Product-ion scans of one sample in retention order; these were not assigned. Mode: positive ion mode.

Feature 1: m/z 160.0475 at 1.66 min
72.936/53
97.965/50
99.953/41
108.960/34
127.955/79
128.024/59
131.975/14
136.996/100
141.959/55
141.976/41
153.980/44

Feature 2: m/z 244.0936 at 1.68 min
175.067/23
227.440/22
229.676/13
244.090/100

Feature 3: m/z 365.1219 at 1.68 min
155.218/18
320.014/100

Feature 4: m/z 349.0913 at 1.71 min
147.037/20
349.090/100

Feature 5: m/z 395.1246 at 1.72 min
271.235/18
392.630/6
395.127/100

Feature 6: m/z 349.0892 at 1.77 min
349.084/100
349.342/10

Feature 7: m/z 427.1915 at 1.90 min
163.039/14
203.049/12
386.880/10
427.193/100

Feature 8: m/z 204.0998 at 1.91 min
85.030/28
120.080/100
130.061/12
131.074/12
133.131/4
143.089/10
144.084/9
158.099/29
186.091/54
204.101/56

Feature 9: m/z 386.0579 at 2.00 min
179.040/17
187.047/15
205.051/25
223.063/6
265.074/73
283.079/100
283.143/25
285.087/18
285.718/4
345.024/29
363.038/39
381.053/14

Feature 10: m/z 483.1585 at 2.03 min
102.057/25
146.057/21
174.064/21
188.071/47
300.092/20
317.112/14
321.109/100
321.185/3
322.102/17
331.090/15
363.115/42
433.122/5

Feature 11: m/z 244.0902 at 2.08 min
98.977/14
138.047/15
149.018/10
244.093/100

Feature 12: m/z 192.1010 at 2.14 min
116.001/10
116.990/14
118.063/10
133.062/11
139.018/9
148.828/8
150.087/7
173.927/7
174.051/11
177.003/8
192.104/100

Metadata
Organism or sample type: Rosmarinus officinalis
Instrument: Maxis II qTOF
Material: flower
Method: Maxis II qTOF
Setting: plant zone 5
Project: Rosmarinus officinalis - Rosemary plant - 3D molecular cartography
Tags: Rosmary, 3d molecular cartography
